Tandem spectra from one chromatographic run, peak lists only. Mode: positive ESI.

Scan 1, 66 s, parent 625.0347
# mass	RelativeIntensity
125.9922	1.1
204.9761	1.1
245.9375	1.2
269.9368	1.6
274.9304	1.0
287.9491	1.2
289.9428	2.2
290.9258	1.4
291.9399	1.0
309.9510	1.3
329.9566	1.3
331.9519	1.9
351.9563	2.3
393.9720	4.7
411.9813	1.5
413.9768	1.9
415.9730	2.1
416.9545	1.5
455.9877	3.7
456.9871	1.1
457.9831	1.2
475.9933	4.6
477.9872	6.1
478.9928	1.0
540.0056	15.9
541.0078	3.2
558.0150	5.8
559.0168	1.7
622.0283	100.0
623.0314	34.0
625.0340	1.0

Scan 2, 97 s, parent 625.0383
# mass	RelativeIntensity
245.9343	1.1
274.9314	1.4
287.9492	2.2
289.9431	2.7
290.9268	2.1
292.9222	1.0
309.9526	1.4
311.9495	1.1
329.9589	1.1
331.9532	2.6
333.9495	1.4
349.9620	1.2
351.9601	1.8
352.9456	1.1
353.9534	1.5
393.9711	4.9
413.9767	1.6
415.9722	2.1
416.9756	1.0
455.9874	4.0
457.9847	1.2
475.9918	3.5
476.9953	1.2
477.9884	7.4
478.9876	1.6
540.0052	19.9
541.0073	4.8
542.0120	1.1
558.0157	7.5
559.0217	1.6
622.0286	100.0
623.0307	40.8

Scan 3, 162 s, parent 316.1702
# mass	RelativeIntensity
107.0507	23.1
111.0837	9.3
115.0549	11.8
116.0624	12.5
121.1069	9.3
131.0525	13.0
132.0562	13.9
139.0791	8.6
147.8207	9.5
148.0653	10.0
150.0663	9.3
165.0399	8.8
177.0922	9.0
177.1161	13.4
181.0514	9.3
187.1138	8.6
191.0830	11.8
193.0785	8.8
199.0759	17.4
205.1176	8.8
211.0757	100.0
212.0801	25.7
213.0972	12.7
217.0777	11.1
218.1088	9.7
221.0551	11.1
223.0450	8.8
225.0900	20.6
226.0979	12.3
237.0896	13.7
238.0961	10.9
241.0851	9.3
263.1227	9.5
265.1436	22.9
279.1384	23.8
280.1416	9.5

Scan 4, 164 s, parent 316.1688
# mass	RelativeIntensity
93.0688	4.7
101.0625	4.9
109.0272	6.3
109.0674	5.8
115.0567	6.3
117.0683	5.8
120.0601	7.1
128.0604	6.0
129.0732	6.4
130.0785	5.2
131.0474	11.6
131.0863	8.4
135.0828	8.4
137.0584	7.3
139.0741	6.7
145.0661	7.5
151.0755	5.0
161.0958	10.5
165.0744	5.8
167.0877	5.8
181.0672	5.8
191.0881	5.5
199.0757	8.0
200.0818	5.4
207.0986	5.5
211.0756	100.0
212.0757	8.1
219.0811	5.5
223.1432	4.9
225.0915	26.5
237.0917	16.2
238.0960	12.0
241.0874	6.0
247.1328	4.9
253.0867	7.4
279.1376	25.0

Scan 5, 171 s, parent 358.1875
# mass	RelativeIntensity
81.0837	6.7
91.0579	7.3
95.0487	11.7
109.0620	11.3
110.0398	10.6
123.0118	6.3
123.0266	6.7
123.0462	10.2
125.0563	6.7
125.0952	6.5
138.0348	7.9
139.0437	10.2
140.0464	16.5
145.0656	7.7
147.0810	6.7
149.0946	6.5
153.0549	10.8
153.0940	10.4
155.1090	8.1
157.1070	6.9
165.1295	6.7
173.1116	6.5
173.1292	6.5
181.0506	100.0
181.0854	9.4
189.0706	8.1
191.1153	13.5
199.0981	7.7
235.0720	8.5
270.0907	11.2
279.1027	7.1
285.0986	6.5
296.1164	6.5
297.1135	8.5
325.0895	10.0
356.2084	9.8

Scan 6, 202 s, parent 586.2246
# mass	RelativeIntensity
111.0837	5.0
137.0578	10.0
147.0493	5.3
151.0388	5.0
161.0958	7.0
165.0541	10.5
165.0952	10.0
166.0939	5.8
167.0696	11.4
177.0502	4.9
181.0498	100.0
181.0817	5.2
182.0550	7.4
184.0698	7.1
193.0964	6.1
199.0590	7.1
219.0967	5.3
224.0872	5.2
224.1409	4.9
233.1926	5.8
239.1142	5.0
247.0812	4.9
263.1226	7.1
267.1279	5.0
273.1133	5.6
305.1344	9.0
317.1221	5.6
325.0891	14.0
325.3706	5.6
332.1008	5.9
421.0234	5.0
456.8553	5.0
541.2851	5.9
558.0081	5.9
583.3818	13.4
584.3439	6.5

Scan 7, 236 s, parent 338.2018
# mass	RelativeIntensity
105.0234	11.5
106.0707	18.7
109.0676	23.1
111.0816	16.5
122.0525	18.1
135.0852	13.2
143.1132	23.6
145.1009	15.4
148.0817	17.6
149.0969	14.8
165.0893	15.4
175.0729	20.9
181.1205	15.9
187.0334	17.0
189.1144	22.0
192.1013	19.2
203.0835	28.0
208.1263	20.9
211.1017	16.5
221.1072	23.1
223.1432	17.6
225.0511	16.5
230.1011	17.6
235.1521	16.5
240.0913	19.8
245.1131	19.8
249.1413	28.6
279.0993	23.1
291.1581	15.4
319.1836	36.8
336.1818	13.2
338.2009	100.0

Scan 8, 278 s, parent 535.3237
# mass	RelativeIntensity
97.1039	11.5
107.0874	14.4
111.0812	10.5
125.0985	13.7
165.0880	19.0
167.1007	14.6
171.1069	11.5
181.0871	11.5
193.1245	12.2
227.1270	14.4
245.1409	14.9
279.1558	11.5
281.0658	13.4
293.1356	12.0
309.1683	31.2
310.1745	11.5
319.1555	18.3
334.1715	10.5
335.1852	24.9
339.2264	10.7
359.2131	12.2
361.2004	13.2
373.2263	14.1
376.2161	13.4
377.1963	11.0
391.2080	12.0
392.2156	10.5
393.2211	19.3
394.2242	12.2
419.2408	18.8
420.2407	21.7
477.2795	19.5
517.2691	11.7
533.2628	19.8
533.3055	42.2
535.3221	100.0

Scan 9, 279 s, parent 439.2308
# mass	RelativeIntensity
95.0864	8.1
97.1030	7.7
105.0600	7.7
110.0556	7.9
127.0776	13.2
133.0929	7.5
135.0469	7.5
135.0816	7.7
136.0903	7.7
145.0987	11.3
147.1170	7.7
153.0885	10.9
155.0977	10.4
159.1253	13.9
167.1078	15.1
175.0813	7.3
182.1445	7.3
189.0898	7.0
189.1134	7.3
191.1079	7.3
197.1202	7.0
199.1159	7.0
209.1647	7.5
218.0707	7.0
227.0693	7.3
229.1265	7.7
245.1326	10.9
251.1251	7.5
263.0839	7.0
278.1520	7.5
321.1672	7.3
329.0089	7.7
337.1938	9.2
437.2461	17.9
437.2865	11.5
439.2275	100.0

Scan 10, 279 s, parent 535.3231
# mass	RelativeIntensity
107.0875	11.2
123.0821	15.6
125.0593	14.9
125.0984	13.6
144.0726	13.1
148.0847	12.9
153.0928	15.1
155.1066	13.9
161.0969	15.1
165.0872	16.9
173.1352	11.2
177.0976	12.4
199.1002	19.4
227.1341	19.6
235.1369	11.2
245.1334	11.7
263.1615	18.1
279.1617	15.9
309.1693	13.4
334.2164	11.4
335.1796	19.4
369.2213	11.7
387.2377	11.7
393.2192	16.9
394.2210	16.6
417.2208	17.4
419.2402	71.2
419.3009	13.4
433.2582	13.1
461.2587	11.4
477.2770	32.8
478.2868	12.2
479.3533	12.7
533.3055	40.2
533.3835	12.4
535.3212	100.0

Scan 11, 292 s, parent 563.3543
# mass	RelativeIntensity
95.0508	8.0
123.0439	12.5
123.0806	13.4
125.0971	20.5
147.1159	9.1
155.1044	8.6
161.0933	10.3
163.0700	10.1
179.1047	9.0
187.0997	9.7
189.1118	9.7
191.1448	8.0
209.1167	10.8
213.1115	11.4
217.1405	14.2
227.1278	11.9
243.1205	12.1
245.1376	10.4
249.1068	10.3
261.1463	8.2
265.1437	10.4
297.1830	11.2
317.0726	9.9
337.1611	8.6
349.1971	10.4
351.1834	9.5
377.2278	8.4
385.2154	16.8
407.2111	9.5
447.2724	15.7
459.2529	8.8
463.2676	10.8
561.2618	10.4
561.3380	47.2
561.4167	8.2
563.3547	100.0

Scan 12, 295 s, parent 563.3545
# mass	RelativeIntensity
98.1084	8.7
121.0632	12.7
125.0948	13.5
133.1025	11.1
149.0945	13.1
151.1139	11.6
171.1225	10.3
189.0953	9.0
191.1062	8.3
195.1022	10.5
202.1680	10.3
211.1331	10.7
213.1106	12.7
217.1501	10.9
227.1286	39.7
231.1234	13.8
239.1682	8.5
265.1406	9.4
267.1587	10.7
271.0899	9.4
273.1234	8.7
275.2019	14.6
291.1960	9.4
337.1987	11.6
369.2294	9.0
383.2975	11.8
387.2409	10.0
391.2381	12.0
399.2433	10.9
411.2294	9.2
489.2715	8.5
505.3134	11.6
543.2876	10.7
560.3230	11.4
561.3390	46.9
563.3535	100.0

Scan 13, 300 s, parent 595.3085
# mass	RelativeIntensity
91.0581	9.3
99.0435	11.1
109.1032	8.3
125.0988	11.3
137.0615	8.6
151.0722	12.1
153.0919	9.5
175.0998	11.5
181.0844	11.5
183.1015	8.9
199.1309	10.1
205.1180	8.6
209.0781	38.0
210.0825	10.9
227.1257	16.3
228.1299	10.3
233.1520	9.3
247.1377	10.7
249.1503	10.9
263.0484	10.5
285.1705	9.9
323.1904	11.3
335.2201	9.5
351.2183	9.9
369.1883	9.3
369.2300	9.3
380.2157	9.5
381.2270	8.9
385.2095	8.6
407.2028	27.4
409.2176	10.9
437.2188	18.9
548.3242	9.3
593.3270	33.2
593.3763	13.7
595.3083	100.0

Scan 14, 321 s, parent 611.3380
# mass	RelativeIntensity
97.1013	12.3
99.0413	7.7
122.0720	7.3
137.1010	12.7
151.0780	7.1
163.1110	12.9
169.1239	7.5
175.1498	7.1
193.1228	9.6
199.1457	11.5
207.0974	7.1
207.1405	12.1
211.0948	10.0
222.1271	11.9
227.1312	12.9
228.1268	12.7
237.1138	10.2
291.2028	7.5
293.1212	7.3
297.1376	12.3
307.1608	7.9
337.1133	7.5
355.2226	9.6
398.2133	7.5
409.2169	7.7
410.2231	7.7
423.1992	19.6
423.2321	20.3
424.2062	8.8
424.2455	9.8
437.2128	20.3
451.2311	8.6
595.3034	11.9
608.3727	7.5
609.3192	21.5
611.3370	100.0

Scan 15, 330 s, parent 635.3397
# mass	RelativeIntensity
107.0863	6.1
125.0937	5.8
133.0998	8.3
153.0905	6.3
163.1136	6.2
167.0679	6.7
167.1065	6.7
184.0728	5.5
189.1099	7.4
219.1896	5.7
227.1261	17.2
228.1306	13.5
241.1413	6.1
249.1093	43.0
250.1118	7.2
252.1072	5.7
253.1415	6.5
265.1357	6.1
305.1341	6.2
337.1828	8.5
379.1660	6.5
409.2192	14.1
410.2322	8.0
411.2401	5.8
415.2289	6.7
418.2682	5.9
429.2419	6.6
445.2588	5.5
447.2350	20.1
447.3242	6.3
448.2442	7.2
475.2296	10.8
476.2332	6.3
633.3248	7.6
633.3633	14.2
635.3398	100.0

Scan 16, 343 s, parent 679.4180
# mass	RelativeIntensity
99.0478	5.4
147.1173	7.8
153.0920	8.0
167.1048	6.6
177.1269	5.8
179.1018	7.8
184.0731	12.2
185.1212	11.4
189.1107	8.0
199.1358	5.6
217.1250	6.4
225.0813	5.3
227.1268	17.6
237.1661	5.3
245.1381	7.0
252.2039	6.7
343.1996	5.4
372.2522	5.7
373.2159	6.0
381.2196	5.7
383.2254	5.3
391.2975	7.9
397.2302	6.9
435.2338	5.4
437.2107	6.2
452.3306	6.2
453.2479	6.1
454.2631	5.7
471.3473	6.0
491.3134	6.2
609.3415	5.3
623.3958	5.7
677.3403	14.1
677.3976	18.2
677.4059	14.4
679.4144	100.0

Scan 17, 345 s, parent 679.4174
# mass	RelativeIntensity
107.0796	16.3
121.1046	8.0
124.0851	7.8
136.0881	8.0
137.0609	9.3
149.0987	10.2
161.0994	7.8
163.1110	13.1
171.1018	12.6
175.1151	7.8
184.0735	10.0
205.1237	16.3
209.1136	9.8
221.1179	7.8
223.1276	8.0
227.1286	21.7
228.1321	11.1
233.1516	8.3
249.1092	8.5
275.1679	9.3
277.1436	8.9
278.3383	8.0
283.1526	8.5
309.1620	10.0
331.1666	9.1
360.2136	8.0
365.2348	10.2
377.2252	8.9
451.2372	11.5
470.3337	12.0
481.2665	9.3
491.2641	8.3
549.3448	8.7
623.4089	9.4
677.3666	100.0
679.4126	89.1

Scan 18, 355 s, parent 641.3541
# mass	RelativeIntensity
107.0868	13.1
125.0978	19.4
151.1109	11.4
155.1058	10.1
161.0984	10.1
163.1111	16.5
171.1215	10.3
175.1095	11.8
177.1180	9.3
177.1639	9.5
189.1045	9.9
191.1052	11.8
195.1069	8.9
201.1218	8.9
209.1262	8.9
223.1319	12.7
227.1044	17.9
227.1288	32.7
241.1618	13.1
247.1730	10.1
265.1916	9.9
276.1630	11.4
279.1794	14.3
279.2093	9.1
381.2290	13.5
435.3282	19.2
437.2561	11.2
465.2451	11.6
493.2814	9.7
561.3939	100.0
562.3987	26.8
605.4171	10.8
623.4290	15.2
627.3804	9.1
639.3389	13.5
639.4379	11.6

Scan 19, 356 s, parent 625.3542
# mass	RelativeIntensity
133.1014	1.9
161.0970	1.8
189.1124	1.9
227.1310	2.5
247.9305	1.5
267.9402	1.5
269.9335	2.1
269.9993	1.6
289.9438	1.5
290.9251	1.9
291.9402	2.1
292.9250	1.5
331.9525	2.3
349.9662	1.8
351.9583	2.8
393.9711	4.5
395.9616	1.7
409.2214	1.8
415.9752	2.2
436.3231	1.5
437.2108	3.3
455.9871	4.5
475.9922	1.6
476.9938	1.8
477.9888	6.5
478.9880	2.0
538.0121	1.5
540.0041	10.7
541.0049	5.4
558.0156	5.5
622.0277	100.0
622.1699	1.6
623.0303	31.6
623.3729	2.4
623.4229	3.0
625.3544	8.9

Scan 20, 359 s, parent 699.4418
# mass	RelativeIntensity
133.0891	10.4
133.0941	4.6
147.1205	4.4
155.1092	5.2
159.1165	5.2
167.1061	6.3
171.1043	6.4
182.1177	4.4
184.0711	5.9
189.0896	6.1
189.1074	9.1
193.1189	5.2
197.1175	4.7
207.1016	8.6
211.1511	6.6
227.1290	15.5
241.1549	4.9
253.1440	4.4
269.1573	4.9
275.1974	6.3
303.1894	5.6
314.2705	4.3
321.1942	4.9
333.1617	5.7
387.2408	6.0
435.2350	5.3
491.3481	5.2
517.3713	5.0
600.4700	8.7
605.4244	41.5
606.4203	10.2
619.3910	4.5
682.4493	5.3
696.4142	8.3
697.4333	20.1
699.4421	100.0

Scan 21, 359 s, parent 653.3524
# mass	RelativeIntensity
125.0965	10.4
139.0789	12.1
153.0926	19.1
171.1017	9.3
173.1217	7.9
181.0979	8.5
189.1140	12.9
201.1629	9.5
205.1579	18.2
208.1408	7.8
211.0970	10.4
212.1129	10.4
213.1153	10.8
227.1285	28.7
239.1279	28.0
245.1347	9.5
339.1549	17.8
340.1616	10.2
359.2201	8.9
367.1671	7.9
369.2284	7.8
399.2634	12.7
421.3139	8.9
437.2173	12.9
443.2630	7.9
464.2424	11.5
465.2465	28.3
466.2490	11.5
467.2542	8.1
609.3215	10.2
610.3287	9.6
637.4120	9.3
650.3587	9.3
651.3325	19.8
651.3664	25.9
653.3497	100.0

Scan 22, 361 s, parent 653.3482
# mass	RelativeIntensity
107.0879	14.0
125.0585	10.0
135.0803	10.9
135.1173	9.1
151.1102	10.6
183.0999	8.3
184.0724	10.6
186.1222	12.5
187.1533	10.2
189.1134	22.3
213.1143	11.1
225.1153	8.5
227.1304	31.3
239.1265	9.8
241.1413	10.9
243.1281	8.3
245.1553	11.5
246.1525	8.7
249.1467	8.9
253.1954	10.0
291.1891	9.8
295.1705	8.5
339.2375	8.9
362.2348	8.7
365.1344	9.8
371.2344	8.9
417.3108	11.1
429.2570	8.5
437.2120	20.8
465.2462	37.0
467.2642	11.1
467.3447	10.6
603.3680	8.5
609.3187	13.2
651.3778	22.3
653.3492	100.0

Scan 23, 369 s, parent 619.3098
# mass	RelativeIntensity
125.0935	5.0
125.9931	8.5
131.0866	5.7
189.1112	5.9
227.1311	6.3
229.9236	5.1
243.9364	5.0
247.9324	6.1
248.9815	6.6
269.9398	5.6
274.9338	4.9
289.9436	7.3
290.9269	5.9
291.9359	6.3
329.9580	12.3
331.9514	11.0
333.9481	8.5
351.9579	7.4
393.9706	27.3
395.9680	9.3
397.2226	8.6
413.9765	20.2
415.2322	7.5
415.9686	11.6
455.9870	16.5
457.9794	14.4
475.9950	16.1
477.9899	32.1
478.9768	6.6
496.0002	5.6
499.3607	5.4
520.0010	5.2
540.0060	100.0
541.0083	10.0
558.0160	20.6
619.3107	99.7

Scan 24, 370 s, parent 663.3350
# mass	RelativeIntensity
125.0982	4.8
127.1135	3.2
135.1196	3.6
153.1263	4.6
156.1450	3.2
173.1198	3.6
184.0723	5.7
189.1119	6.0
205.1234	6.5
217.1483	4.4
227.1292	6.3
228.1346	3.5
239.0865	3.7
257.1527	3.3
263.1625	4.4
274.2005	3.3
275.2021	3.3
309.1652	3.9
337.1828	4.7
343.2242	4.1
365.2615	3.8
385.2182	3.8
407.3114	3.6
411.2332	3.9
413.1902	3.3
415.2288	4.4
421.2578	3.2
437.3066	5.9
439.3161	4.0
453.3326	3.6
467.3477	3.8
543.3840	10.2
544.3927	3.5
561.3881	3.3
661.3961	9.1
663.3346	100.0

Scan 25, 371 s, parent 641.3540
# mass	RelativeIntensity
107.0846	8.3
109.0661	11.6
123.1197	7.8
125.0958	14.5
137.1307	10.5
141.0882	9.8
147.0783	16.6
149.0936	11.8
151.1109	8.7
183.0994	11.9
183.1402	9.0
187.1108	7.8
191.0941	8.3
191.1429	12.3
195.1011	7.8
207.1095	9.6
209.1142	8.3
217.1571	8.1
227.1282	10.7
241.1609	11.4
263.1711	7.6
271.1714	8.5
301.0949	8.1
321.2564	9.0
337.2194	8.1
361.2395	8.7
421.2850	7.8
437.3456	7.8
453.2888	8.9
537.3588	11.8
561.3956	100.0
562.3985	43.4
563.3997	9.6
639.3365	11.8
639.3803	17.0
639.4265	13.4

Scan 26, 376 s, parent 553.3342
# mass	RelativeIntensity
93.0746	8.6
107.0870	11.6
125.0977	16.8
127.1139	8.8
133.0617	10.3
133.1031	9.2
137.0623	9.2
137.0958	8.6
141.1286	8.2
149.0946	15.6
163.1135	12.2
175.0824	8.4
184.0738	10.5
189.0907	12.2
189.1132	26.7
211.0942	13.7
217.1541	8.0
227.1290	13.0
245.1384	10.9
247.2079	8.8
249.1076	11.8
261.1334	7.8
267.1227	12.4
306.2169	12.8
338.1484	7.8
343.2430	13.0
351.1881	8.8
365.2298	29.8
366.2300	8.6
371.2409	13.0
389.2711	8.0
393.2282	29.6
394.2256	7.8
409.2175	27.7
551.3593	21.4
553.3330	100.0

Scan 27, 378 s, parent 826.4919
# mass	RelativeIntensity
47.9890	3.9
95.0496	3.6
95.0865	4.4
111.1195	4.3
125.0971	9.7
127.1202	3.8
135.0840	4.0
140.0707	4.0
142.1002	5.2
148.1211	4.4
153.0934	5.8
161.0883	4.0
163.0624	5.8
173.1196	4.0
176.0814	4.0
189.1126	19.0
190.1181	5.6
223.1325	3.8
227.1276	89.9
228.1321	15.9
239.2348	7.8
245.1376	100.0
246.1404	22.3
271.1161	6.5
275.1993	7.3
283.1596	5.4
313.2729	71.4
314.2751	17.6
339.1347	3.7
373.2246	4.5
412.1789	3.9
483.3659	42.0
484.3697	14.3
485.3701	7.3
823.4542	4.4
824.4605	8.0

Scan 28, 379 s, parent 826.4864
# mass	RelativeIntensity
125.0961	13.9
127.1125	6.7
137.0935	7.2
149.0959	6.4
171.1029	5.0
181.0818	5.2
183.1017	8.0
184.0726	6.9
189.1134	26.0
193.1219	6.1
205.1207	5.1
209.1158	5.1
209.1546	5.7
213.1199	5.6
227.1273	90.8
228.1306	15.6
235.1254	8.3
235.1736	5.1
245.1382	100.0
246.1416	14.3
277.2163	5.8
305.1690	7.4
313.2734	76.6
314.2740	16.2
339.2852	5.5
401.2354	5.8
403.1964	6.1
440.9954	5.7
455.2254	5.7
483.3143	7.4
483.3685	46.4
484.3718	18.3
823.3926	6.6
823.4445	5.6
823.4984	5.5
824.4949	7.9

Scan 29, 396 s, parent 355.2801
# mass	RelativeIntensity
85.0675	7.1
93.0731	4.5
100.0728	6.3
107.0862	7.7
109.0997	4.7
112.1230	7.1
119.0872	4.7
123.0458	5.7
137.0608	7.9
166.0957	6.3
173.1342	5.9
175.1503	5.3
191.1411	4.3
231.0749	6.1
276.2390	7.1
317.1896	5.9
324.3298	8.9
335.2245	4.9
339.0137	7.1
353.3851	4.5
355.2816	100.0

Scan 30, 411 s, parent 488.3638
# mass	RelativeIntensity
119.0864	5.4
123.0812	6.5
127.1113	7.8
128.0786	6.3
133.1031	14.2
135.0816	4.8
135.1210	5.5
143.0585	7.2
147.0856	6.5
149.0922	6.5
161.1315	4.1
179.0695	6.1
183.0995	5.9
184.0781	9.1
190.1099	5.7
198.1224	6.7
217.1543	4.4
223.1321	4.4
223.2088	5.5
277.2262	5.7
292.2900	5.5
341.1732	5.7
342.2150	6.7
347.1215	5.9
455.1907	5.9
465.2922	5.9
486.3076	4.3
488.3617	100.0

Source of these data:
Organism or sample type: Homo sapiens
Acquired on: maXis
Preparation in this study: Skin sampled with 50% ethanol-soaked cotton swabs, extracted with 100% methanol, internal standards sulfamethizole and sulfachloropyridazine; reverse-phase C18 LC-MS, ESI positive, maXis Impact HD.
Study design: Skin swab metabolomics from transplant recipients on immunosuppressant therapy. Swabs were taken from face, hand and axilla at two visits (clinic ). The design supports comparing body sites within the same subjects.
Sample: method: reverse phase C18, ESI positive, maXis Impact HD; extract: methanol 100%; clinical group: transplant recipients, chronic illness; treatment: immunosuppressant therapy after organ transplant
Study: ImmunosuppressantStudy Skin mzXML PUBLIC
